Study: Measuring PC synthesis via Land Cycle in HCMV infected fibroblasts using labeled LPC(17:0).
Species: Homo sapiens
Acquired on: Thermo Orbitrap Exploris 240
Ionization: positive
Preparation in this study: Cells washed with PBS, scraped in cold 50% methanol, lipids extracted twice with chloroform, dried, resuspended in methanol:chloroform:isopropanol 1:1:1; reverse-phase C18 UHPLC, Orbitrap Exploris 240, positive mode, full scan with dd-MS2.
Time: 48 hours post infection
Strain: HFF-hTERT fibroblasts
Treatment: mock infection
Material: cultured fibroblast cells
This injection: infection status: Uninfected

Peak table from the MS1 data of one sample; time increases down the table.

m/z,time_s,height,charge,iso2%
333.1670,115,1.5e5,-,-
483.3526,115,1.4e5,-,-
337.1620,115,1.2e5,-,-
489.2247,115,1.2e5,-,-
253.1409,115,1.2e5,-,-
365.1570,115,8.6e4,-,-
251.1641,115,8.1e4,-,-
305.1725,115,7.9e4,-,-
299.1619,115,7.2e4,-,-
247.1071,115,6.9e4,-,-
349.1984,115,5.8e4,-,-
265.1797,116,2.2e5,-,-
311.1854,116,1.9e5,-,-
277.1797,116,1.4e5,-,-
1308.0642,116,1.3e5,-,-
484.2690,116,1.1e5,-,-
269.1747,116,9.7e4,-,-
342.1910,116,9.5e4,-,-
605.3272,116,9.5e4,1,-
360.2016,116,9.4e4,-,-
247.1692,116,8.7e4,-,-
766.6137,116,8.3e4,-,-
221.1536,116,7.6e4,-,-
293.1748,116,7.6e4,-,-
1312.0581,116,7.5e4,-,-
1303.1098,116,6.8e4,-,-
771.5696,116,6.6e4,-,-
219.0967,116,5.9e4,-,-
237.1485,116,5.8e4,-,-
1300.1500,116,5.7e4,-,-
726.4803,116,5.4e4,-,-
255.1590,117,2.0e5,-,-
775.4889,117,1.8e5,-,-
769.5723,117,1.6e5,-,-
762.6200,117,1.5e5,-,-
767.5752,117,1.5e5,-,-
209.1172,117,1.5e5,-,-
267.1213,117,1.5e5,-,-
765.5781,117,1.5e5,-,-
760.6228,117,1.4e5,-,-
267.1954,117,1.3e5,-,-
757.6644,117,1.1e5,-,-
755.6674,117,8.4e4,-,-
763.5810,117,8.3e4,-,-
207.1379,117,7.8e4,-,-
758.6259,117,7.6e4,-,-
295.1904,117,6.9e4,-,-
263.1639,117,6.7e4,-,-
778.5220,117,6.3e4,-,-
329.0050,117,6.1e4,-,-
1016.2728,117,5.4e4,-,-
1296.1562,117,5.3e4,-,-
718.4663,117,5.3e4,-,-
301.1797,117,4.9e4,-,-
456.3166,118,1.7e5,-,-
317.1738,118,9.9e4,-,-
413.2938,118,9.4e4,-,-
321.2059,118,8.4e4,-,-
233.1536,118,8.0e4,-,-
219.1379,118,6.9e4,-,-
754.7059,118,6.8e4,-,-
759.6616,118,6.8e4,-,-
1293.1978,118,6.7e4,-,-
279.2317,118,6.4e4,-,-
660.5077,118,6.2e4,-,-
1068.2149,118,6.0e4,-,-
258.8177,118,5.9e4,-,-
327.0079,118,5.9e4,-,-
752.7090,118,5.7e4,-,-
490.1706,118,5.5e4,-,-
753.6703,118,5.5e4,-,-
818.3583,118,2.4e5,1,-
263.0814,118,6.5e4,-,-
237.1849,118,6.4e4,-,-
289.1797,118,6.4e4,-,-
444.3436,118,6.2e4,-,-
747.7541,118,6.0e4,-,-
217.1586,118,6.0e4,-,-
249.1485,118,5.6e4,-,-
239.1641,118,5.4e4,-,-
225.1480,118,5.2e4,-,-
341.1959,119,4.3e5,1,-
285.1332,119,2.7e5,1,-
572.4002,119,2.2e5,-,-
323.1854,119,2.0e5,1,-
439.2848,119,1.9e5,-,-
305.2110,119,1.5e5,-,-
484.2882,119,1.3e5,-,-
397.2585,119,1.3e5,1,-
259.1692,119,9.2e4,-,-
498.3636,119,9.1e4,-,-
279.1591,119,7.8e4,-,-
223.1693,119,7.2e4,-,-
205.1587,119,6.5e4,-,-
228.2685,119,6.0e4,-,-
471.3356,119,5.8e4,-,-
203.1067,119,5.5e4,-,-
253.1794,119,5.5e4,-,-
610.5632,119,5.4e4,-,-
269.2110,119,4.9e4,-,-
414.2850,120,2.1e5,1,-
514.3584,120,1.8e5,-,-
445.2368,120,1.6e5,-,-
218.1539,120,1.3e5,-,-
261.1848,120,8.1e4,-,-
303.1954,120,7.7e4,-,-
563.3762,120,7.4e4,-,-
706.3062,120,6.2e4,-,-
483.2919,120,5.9e4,-,-
606.2906,120,5.5e4,-,-
419.2403,121,5.9e5,1,-
541.3945,121,2.4e5,1,-
426.3061,121,1.2e5,-,-
275.2004,121,8.7e4,-,-
287.1641,121,6.6e4,-,-
631.4454,121,5.5e4,-,-
309.2061,121,5.2e4,-,-
249.1848,122,1.3e5,-,-
317.1742,122,8.8e4,-,-
263.1642,122,7.4e4,-,-
273.1848,122,6.1e4,-,-
295.0891,122,6.1e4,-,-
219.1743,122,5.9e4,-,-
444.2404,122,5.4e4,-,-
489.2437,122,5.2e4,-,-
311.1295,122,5.0e4,-,-
285.2059,123,6.8e4,-,-
700.2517,123,5.2e4,-,-
277.1435,123,1.5e5,-,-
345.2060,123,8.6e4,-,-
560.4272,125,1.8e5,-,-
279.1954,125,6.2e4,-,-
253.1794,125,5.8e4,-,-
235.1692,126,2.1e5,-,-
209.0597,126,6.7e4,-,-
321.1669,127,1.0e5,-,-
251.1617,127,6.6e4,-,-
327.1954,127,5.4e4,-,-
429.0885,127,5.1e4,-,-
630.4420,128,1.4e5,-,-
573.4036,128,7.2e4,-,-
484.3480,128,5.4e4,-,-
556.4052,128,1.3e5,-,-
338.2536,128,8.0e4,-,-
253.1798,128,7.0e4,-,-
602.4472,128,5.6e4,-,-
528.3741,129,2.7e5,1,-
470.3322,129,2.6e5,-,-
599.4363,129,1.1e5,1,-
249.1849,130,1.0e5,-,-
257.1535,130,5.7e4,-,-
660.4888,130,5.7e4,-,-
254.2478,131,5.7e4,-,-
293.2113,131,4.9e4,-,-
281.1748,132,1.1e5,-,-
614.4471,132,8.1e4,-,-
688.4836,132,7.7e4,-,-
413.2169,132,5.0e4,-,-
210.1933,132,5.6e4,-,-
542.3897,133,5.0e4,-,-
255.1591,134,7.3e4,-,-
271.1691,135,8.9e4,-,-
277.1798,136,9.8e4,-,-
253.2162,136,7.3e4,-,-
431.2192,137,1.1e5,-,-
225.0910,137,5.3e4,-,-
209.1900,137,2.7e5,-,-
586.4159,137,2.1e5,1,-
409.2373,137,1.1e5,-,-
252.1230,137,6.0e4,-,-
317.2262,138,5.4e4,-,-
410.2406,139,5.2e4,-,-
294.1851,140,7.9e4,-,-
285.0943,140,7.9e4,-,-
577.1338,141,6.7e4,1,-
308.7623,141,6.0e4,-,-
672.4890,141,5.1e4,-,-
322.1801,142,1.4e5,-,-
368.2413,142,2.9e5,1,-
363.2318,142,7.1e4,1,-
291.1956,143,5.0e4,-,-
251.2005,144,1.3e5,-,-
594.1605,144,1.3e5,-,-
234.1619,144,7.4e4,-,-
556.2751,145,9.6e4,1,-
396.2956,145,4.9e4,-,-
599.1158,146,5.1e4,-,-
233.1900,146,5.6e4,-,-
595.1638,146,5.1e4,-,-
644.4577,147,8.1e4,1,-
307.2267,148,8.3e4,-,-
285.1848,150,6.2e4,-,-
395.2065,151,6.4e4,-,-
484.2541,151,4.6e5,-,-
732.5464,155,3.6e5,-,-
277.1798,155,1.6e5,1,-
221.1172,155,1.4e5,-,-
485.2574,155,1.2e5,-,-
299.1616,155,7.5e4,1,-
271.2056,156,5.9e4,-,-
